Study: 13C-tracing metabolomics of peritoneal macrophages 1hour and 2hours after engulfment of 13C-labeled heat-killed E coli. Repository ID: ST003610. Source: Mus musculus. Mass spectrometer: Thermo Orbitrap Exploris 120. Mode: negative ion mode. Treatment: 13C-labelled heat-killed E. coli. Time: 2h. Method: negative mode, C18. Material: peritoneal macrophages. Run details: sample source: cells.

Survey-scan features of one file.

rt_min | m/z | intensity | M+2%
1.68 | 143.916 | 2.8e5 | -
1.68 | 177.968 | 1.9e5 | -
1.68 | 187.010 | 1.6e5 | -
1.68 | 199.007 | 1.2e5 | -
1.68 | 174.954 | 1.2e5 | -
1.69 | 320.173 | 7.9e4 | -
1.69 | 261.128 | 2.5e5 | -
1.69 | 214.120 | 1.6e5 | -
1.69 | 227.140 | 1.5e5 | -
1.69 | 247.119 | 9.9e4 | -
1.69 | 222.956 | 7.1e4 | -
1.70 | 235.974 | 3.6e5 | -
1.70 | 293.151 | 3.4e5 | -
1.70 | 586.917 | 1.4e5 | -
1.70 | 880.879 | 1.1e5 | -
1.70 | 118.904 | 2.3e5 | -
1.70 | 116.907 | 2.2e5 | -
1.70 | 201.026 | 1.4e5 | -
1.70 | 268.059 | 1.0e5 | -
1.70 | 160.897 | 7.4e4 | -
1.70 | 581.258 | 6.9e4 | -
1.70 | 120.901 | 6.8e4 | -
1.71 | 202.987 | 3.9e5 | -
1.71 | 267.081 | 3.6e5 | -
1.71 | 273.098 | 2.7e5 | -
1.71 | 275.114 | 2.6e5 | -
1.71 | 201.113 | 1.4e5 | -
1.71 | 375.166 | 8.5e4 | -
1.71 | 259.119 | 4.6e5 | -
1.71 | 263.140 | 3.3e5 | -
1.71 | 611.310 | 1.8e5 | -
1.72 | 327.135 | 4.1e5 | -
1.72 | 188.972 | 2.4e5 | -
1.72 | 85.029 | 1.9e5 | -
1.72 | 689.361 | 1.1e5 | -
1.72 | 634.275 | 9.7e4 | -
1.72 | 172.994 | 8.8e4 | -
1.72 | 887.886 | 7.8e4 | -
1.72 | 303.139 | 7.8e4 | -
1.72 | 229.108 | 7.1e4 | -
1.72 | 951.915 | 6.9e4 | -
1.72 | 261.134 | 5.6e5 | -
1.72 | 295.112 | 1.1e5 | -
1.72 | 917.970 | 9.9e4 | -
1.72 | 213.012 | 9.1e4 | -
1.73 | 185.028 | 2.1e5 | -
1.73 | 273.134 | 1.3e5 | -
1.73 | 588.266 | 1.0e5 | -
1.73 | 360.239 | 9.2e4 | -
1.73 | 389.182 | 8.2e4 | -
1.74 | 234.976 | 5.7e5 | -
1.74 | 207.012 | 3.4e5 | -
1.74 | 236.971 | 2.3e5 | -
1.74 | 178.067 | 1.1e5 | -
1.74 | 218.960 | 1.0e5 | -
1.74 | 256.155 | 8.5e4 | -
1.74 | 353.049 | 4.9e5 | -
1.74 | 80.917 | 3.9e5 | -
1.74 | 182.010 | 2.8e5 | -
1.74 | 115.921 | 1.2e5 | -
1.74 | 557.331 | 1.1e5 | -
1.74 | 144.923 | 9.1e4 | -
1.74 | 316.167 | 8.9e4 | -
1.74 | 307.112 | 7.0e4 | -
1.74 | 212.979 | 6.1e5 | -
1.74 | 145.043 | 4.3e5 | -
1.74 | 243.124 | 2.5e5 | -
1.74 | 100.934 | 1.8e5 | -
1.74 | 157.087 | 1.6e5 | -
1.74 | 213.015 | 1.3e5 | -
1.74 | 255.124 | 1.2e5 | -
1.74 | 231.160 | 1.1e5 | -
1.74 | 183.005 | 9.2e4 | -
1.74 | 231.124 | 8.6e4 | -
1.74 | 209.095 | 7.6e4 | -
1.75 | 361.150 | 3.2e5 | -
1.75 | 232.975 | 1.7e5 | -
1.75 | 159.103 | 1.5e5 | -
1.75 | 311.140 | 1.5e5 | -
1.75 | 333.092 | 1.5e5 | -
1.75 | 185.075 | 1.2e5 | -
1.75 | 192.049 | 1.1e5 | -
1.75 | 241.996 | 9.2e4 | -
1.75 | 183.103 | 2.4e5 | -
1.75 | 287.150 | 1.9e5 | -
1.75 | 221.958 | 1.4e5 | -
1.75 | 403.197 | 1.1e5 | -
1.75 | 192.083 | 1.0e5 | -
1.75 | 213.113 | 1.0e5 | -
1.75 | 99.926 | 7.3e4 | -
1.76 | 214.145 | 4.9e5 | -
1.76 | 173.118 | 3.7e5 | -
1.76 | 297.171 | 1.7e5 | -
1.76 | 295.122 | 1.1e5 | -
1.76 | 461.167 | 1.0e5 | -
1.76 | 341.161 | 8.2e4 | -
1.76 | 275.150 | 7.6e4 | -
1.76 | 172.106 | 7.0e4 | -
1.76 | 262.033 | 1.3e5 | -
1.76 | 160.939 | 8.8e4 | -
1.76 | 227.041 | 8.4e4 | -
1.76 | 213.880 | 7.4e4 | -
1.76 | 165.056 | 7.2e4 | -
1.76 | 177.903 | 7.0e4 | -
1.77 | 117.929 | 4.8e5 | -
1.77 | 227.129 | 2.5e5 | -
1.77 | 173.037 | 6.9e4 | -
1.77 | 234.064 | 3.2e5 | -
1.77 | 257.139 | 2.4e5 | -
1.77 | 239.129 | 1.6e5 | -
1.77 | 85.029 | 1.5e5 | -
1.77 | 280.000 | 9.3e4 | -
1.77 | 213.026 | 7.3e4 | -
1.77 | 181.087 | 6.8e4 | -
1.78 | 236.096 | 3.5e5 | -
1.78 | 175.080 | 1.4e5 | -
1.78 | 197.020 | 7.1e4 | -
1.78 | 241.574 | 2.9e5 | -
1.78 | 101.024 | 2.7e5 | -
1.78 | 483.152 | 2.2e5 | -
1.78 | 245.139 | 2.1e5 | -
1.78 | 289.129 | 1.6e5 | -
1.78 | 269.140 | 1.4e5 | -
1.78 | 242.070 | 1.2e5 | -
1.78 | 211.098 | 1.1e5 | -
1.78 | 201.077 | 1.1e5 | -
1.78 | 505.134 | 7.7e4 | -
1.78 | 380.051 | 1.8e5 | -
1.78 | 171.066 | 1.3e5 | -
1.78 | 331.140 | 1.2e5 | -
1.78 | 303.145 | 1.1e5 | -
1.78 | 687.272 | 9.9e4 | -
1.78 | 253.047 | 6.9e4 | -
1.78 | 285.093 | 6.8e4 | -
1.79 | 185.082 | 3.1e5 | -
1.79 | 281.143 | 2.7e5 | -
1.79 | 189.077 | 2.7e5 | -
1.79 | 87.009 | 2.2e5 | -
1.79 | 417.213 | 2.2e5 | -
1.79 | 247.072 | 2.0e5 | -
1.79 | 290.028 | 1.7e5 | -
1.79 | 329.161 | 1.1e5 | -
1.79 | 217.010 | 9.5e4 | -
1.79 | 177.095 | 7.7e4 | -
1.79 | 174.956 | 7.1e4 | -
1.79 | 185.118 | 6.4e5 | -
1.79 | 103.040 | 6.3e5 | -
1.79 | 519.149 | 3.6e5 | -
1.79 | 115.076 | 1.7e5 | -
1.79 | 434.991 | 1.5e5 | -
1.79 | 199.098 | 8.0e4 | -
1.79 | 203.093 | 7.1e4 | -
1.80 | 149.061 | 5.9e5 | -
1.80 | 257.103 | 4.1e5 | -
1.80 | 355.029 | 3.6e5 | -
1.80 | 357.977 | 2.6e5 | 40
1.80 | 363.060 | 2.2e5 | -
1.80 | 268.983 | 1.7e5 | -
1.80 | 317.124 | 1.5e5 | -
1.80 | 241.108 | 1.3e5 | -
1.80 | 99.045 | 1.3e5 | -
1.80 | 363.166 | 8.0e4 | -
1.80 | 381.048 | 7.8e4 | -
1.80 | 279.160 | 7.7e4 | -
1.80 | 197.082 | 7.6e4 | -
1.80 | 289.166 | 6.9e4 | -
1.80 | 416.980 | 1.8e5 | -
1.80 | 301.103 | 1.6e5 | -
1.80 | 511.183 | 1.3e5 | -
1.80 | 259.191 | 1.3e5 | -
1.80 | 312.973 | 1.1e5 | -
1.80 | 436.989 | 9.4e4 | -
1.80 | 342.999 | 6.9e4 | -
1.81 | 300.043 | 3.7e5 | -
1.81 | 322.000 | 2.9e5 | -
1.81 | 301.166 | 2.6e5 | -
1.81 | 354.031 | 1.3e5 | -
1.81 | 273.127 | 1.3e5 | -
1.81 | 256.086 | 1.1e5 | -
1.81 | 337.009 | 1.1e5 | -
1.81 | 304.990 | 8.2e4 | -
1.81 | 377.076 | 7.9e4 | -
1.81 | 377.085 | 6.9e4 | -
1.81 | 302.073 | 4.3e5 | -
1.81 | 261.026 | 3.4e5 | -
1.81 | 118.927 | 2.2e5 | -
1.81 | 367.032 | 1.5e5 | -
1.81 | 279.127 | 1.3e5 | -
1.81 | 143.071 | 9.8e4 | -
1.81 | 448.307 | 7.9e4 | -
1.81 | 104.954 | 7.0e4 | -
1.81 | 389.146 | 6.9e4 | -
1.82 | 431.229 | 4.7e5 | -
1.82 | 194.906 | 3.6e5 | -
1.82 | 317.161 | 1.9e5 | -
1.82 | 259.155 | 1.5e5 | -
1.82 | 129.056 | 1.5e5 | -
1.82 | 262.096 | 1.3e5 | -
1.82 | 498.289 | 1.3e5 | -
1.82 | 66.010 | 1.2e5 | -
1.82 | 342.001 | 8.4e4 | -
1.82 | 229.145 | 5.6e5 | -
1.82 | 103.040 | 5.6e5 | -
1.82 | 267.073 | 4.4e5 | -
1.82 | 377.022 | 3.4e5 | -
1.82 | 297.065 | 1.9e5 | -
1.82 | 165.837 | 1.1e5 | -
1.82 | 365.939 | 1.1e5 | -
1.82 | 343.125 | 1.0e5 | -
1.82 | 225.113 | 1.0e5 | -
1.82 | 357.014 | 8.0e4 | -
1.82 | 244.023 | 7.4e4 | -
1.82 | 295.155 | 7.3e4 | -
1.82 | 355.018 | 7.0e4 | -
1.83 | 318.980 | 4.1e5 | -
1.83 | 362.970 | 2.8e5 | -
1.83 | 305.161 | 1.9e5 | -
1.83 | 146.025 | 1.9e5 | -
1.83 | 249.153 | 1.8e5 | -
1.83 | 281.088 | 1.6e5 | -
1.83 | 569.201 | 1.5e5 | -
1.83 | 773.309 | 1.4e5 | -
1.83 | 271.155 | 1.4e5 | -
1.83 | 335.673 | 1.3e5 | -
1.83 | 343.140 | 1.1e5 | -
1.83 | 596.220 | 1.0e5 | -
1.83 | 281.139 | 8.8e4 | -
1.83 | 101.061 | 8.7e4 | -
1.83 | 377.299 | 8.5e4 | -
1.83 | 329.109 | 7.5e4 | -
1.83 | 482.255 | 7.5e4 | -
1.83 | 391.197 | 7.0e4 | -
1.83 | 287.087 | 2.4e5 | -
1.83 | 102.957 | 1.6e5 | -
1.83 | 163.840 | 1.2e5 | -
1.83 | 273.171 | 1.1e5 | -
1.83 | 333.156 | 9.9e4 | -
1.83 | 267.124 | 8.2e4 | -
1.83 | 317.197 | 7.9e4 | -
1.83 | 412.999 | 7.5e4 | -
1.83 | 335.171 | 7.2e4 | -
1.83 | 215.092 | 4.0e5 | -
1.83 | 135.045 | 2.7e5 | -
1.83 | 307.065 | 1.4e5 | -
1.83 | 321.081 | 1.3e5 | -
1.83 | 334.168 | 9.5e4 | -
1.83 | 167.837 | 9.2e4 | -
1.83 | 325.148 | 7.6e4 | -
1.84 | 276.058 | 5.2e5 | -
1.84 | 89.024 | 2.8e5 | -
1.84 | 121.030 | 2.3e5 | -
1.84 | 445.138 | 1.6e5 | -
1.84 | 341.001 | 1.3e5 | -
1.84 | 327.666 | 1.0e5 | -
1.84 | 363.202 | 1.0e5 | -
1.84 | 669.343 | 9.5e4 | -
1.84 | 399.919 | 8.8e4 | -
1.84 | 303.181 | 8.7e4 | -
1.84 | 321.156 | 7.6e4 | -
1.84 | 300.992 | 7.4e4 | -
1.84 | 269.103 | 7.3e4 | -
1.84 | 447.135 | 3.5e5 | -
1.84 | 279.048 | 2.3e5 | -
1.84 | 278.055 | 2.2e5 | -
1.84 | 155.071 | 1.6e5 | -
1.84 | 363.943 | 1.4e5 | -
1.84 | 222.067 | 1.3e5 | -
1.84 | 271.119 | 1.2e5 | -
1.84 | 406.131 | 1.2e5 | -
1.84 | 113.061 | 1.1e5 | -
1.84 | 306.991 | 1.1e5 | -
1.84 | 329.171 | 9.7e4 | -
1.84 | 345.155 | 9.4e4 | -
1.84 | 151.040 | 8.6e4 | -
1.84 | 351.052 | 8.0e4 | -
1.84 | 425.071 | 7.9e4 | -
1.84 | 656.340 | 7.8e4 | -
1.84 | 161.046 | 7.4e4 | -
1.84 | 265.093 | 7.0e4 | -
1.84 | 297.036 | 6.8e4 | -
1.85 | 112.999 | 1.2e5 | -
1.85 | 401.916 | 1.0e5 | -
1.85 | 403.234 | 6.9e4 | -
1.85 | 482.262 | 2.6e5 | -
1.85 | 118.927 | 2.5e5 | -
1.85 | 165.041 | 2.5e5 | -
1.85 | 208.109 | 2.2e5 | -
1.85 | 310.164 | 2.2e5 | -
1.85 | 208.105 | 1.8e5 | -
1.85 | 337.018 | 1.7e5 | -
1.85 | 342.101 | 1.5e5 | -
1.85 | 300.135 | 1.4e5 | -
1.85 | 313.129 | 1.1e5 | -
1.85 | 573.292 | 9.2e4 | -
1.85 | 389.197 | 8.4e4 | -
1.85 | 125.900 | 8.2e4 | -
1.86 | 412.966 | 5.4e5 | -
1.86 | 368.977 | 3.9e5 | -
1.86 | 301.129 | 1.6e5 | -
1.86 | 267.160 | 1.3e5 | -
1.86 | 169.834 | 9.9e4 | -
1.86 | 324.180 | 9.8e4 | -
1.86 | 264.158 | 9.6e4 | -
1.86 | 302.132 | 7.9e4 | -
1.86 | 114.934 | 4.0e5 | -
1.86 | 201.113 | 2.0e5 | -
1.86 | 278.153 | 1.7e5 | -
1.86 | 327.164 | 1.6e5 | -
1.86 | 315.145 | 1.4e5 | -
1.86 | 193.087 | 1.3e5 | -
1.86 | 335.111 | 1.3e5 | -
1.86 | 165.019 | 1.0e5 | -
1.86 | 297.134 | 8.9e4 | -
1.86 | 339.164 | 7.0e4 | -
1.87 | 253.093 | 4.6e5 | -
1.87 | 115.040 | 1.8e5 | -
1.87 | 349.073 | 1.6e5 | -
1.87 | 238.102 | 1.4e5 | -
1.87 | 94.925 | 1.3e5 | -
1.87 | 361.150 | 1.2e5 | -
1.87 | 487.255 | 1.1e5 | -
1.87 | 146.966 | 1.1e5 | -
1.87 | 641.091 | 7.9e4 | -
1.87 | 313.115 | 3.4e5 | -
1.87 | 256.846 | 2.1e5 | -
1.87 | 305.033 | 1.2e5 | -
1.87 | 244.138 | 1.1e5 | -
1.87 | 263.129 | 1.1e5 | -
1.87 | 225.150 | 9.6e4 | -
1.87 | 357.156 | 8.7e4 | -
1.87 | 197.118 | 8.0e4 | -
1.87 | 387.115 | 6.9e4 | -
1.87 | 222.121 | 5.8e5 | -
1.87 | 335.021 | 3.6e5 | -
1.87 | 182.989 | 2.3e5 | -
1.87 | 144.045 | 2.2e5 | -
1.87 | 359.171 | 1.5e5 | -
1.87 | 320.190 | 1.4e5 | -
1.87 | 587.308 | 1.2e5 | -
1.87 | 119.947 | 1.2e5 | -
1.87 | 449.130 | 8.5e4 | -
1.87 | 375.277 | 8.3e4 | -
1.87 | 361.062 | 7.7e4 | -
1.88 | 297.120 | 4.5e5 | -
1.88 | 209.155 | 2.3e5 | -
1.88 | 347.171 | 1.7e5 | -
1.88 | 265.142 | 1.4e5 | -
1.88 | 462.963 | 1.2e5 | -
1.88 | 341.179 | 7.7e4 | -
1.88 | 241.145 | 4.1e5 | -
1.88 | 239.129 | 1.6e5 | -
1.88 | 476.979 | 8.8e4 | -
1.88 | 327.145 | 7.4e4 | -
1.88 | 176.884 | 7.3e4 | -
1.89 | 359.066 | 6.4e5 | -
1.89 | 201.906 | 1.4e5 | -
1.89 | 375.306 | 8.7e4 | -
1.89 | 353.179 | 7.3e4 | -
1.89 | 249.113 | 5.6e5 | -
1.89 | 295.086 | 3.3e5 | -
1.89 | 92.928 | 1.9e5 | -
1.89 | 506.989 | 1.5e5 | -
1.89 | 238.098 | 1.5e5 | -
1.89 | 211.134 | 1.3e5 | -
1.89 | 392.977 | 1.1e5 | -
1.89 | 361.187 | 8.5e4 | -
1.90 | 534.985 | 2.8e5 | -
1.90 | 329.197 | 2.0e5 | -
1.90 | 287.223 | 1.9e5 | -
1.90 | 283.137 | 1.6e5 | -
1.90 | 94.981 | 1.1e5 | -
1.90 | 295.137 | 9.9e4 | -
1.90 | 442.993 | 9.4e4 | -
1.90 | 174.887 | 1.9e5 | -
1.90 | 209.103 | 1.3e5 | -
1.90 | 257.819 | 1.0e5 | -
1.90 | 239.095 | 9.8e4 | -
1.90 | 373.242 | 7.1e4 | -
1.91 | 282.208 | 4.3e5 | -
1.91 | 138.020 | 3.2e5 | -
1.91 | 601.323 | 2.5e5 | -
1.91 | 273.075 | 2.3e5 | -
1.91 | 256.192 | 1.4e5 | -
1.91 | 249.150 | 1.3e5 | -
1.91 | 284.103 | 1.2e5 | -
1.91 | 167.837 | 1.1e5 | -
1.91 | 389.290 | 1.1e5 | -
1.91 | 332.174 | 9.7e4 | -
1.91 | 325.202 | 1.8e5 | -
1.91 | 177.092 | 1.4e5 | -
1.91 | 375.278 | 1.2e5 | -
1.91 | 255.822 | 1.1e5 | -
1.91 | 595.289 | 1.0e5 | -
1.91 | 212.131 | 9.7e4 | -
1.91 | 275.072 | 9.3e4 | -
1.91 | 196.134 | 9.1e4 | -
1.92 | 307.159 | 6.4e5 | -
1.92 | 619.289 | 5.5e5 | -
1.92 | 129.092 | 4.5e5 | -
1.92 | 223.118 | 4.1e5 | -
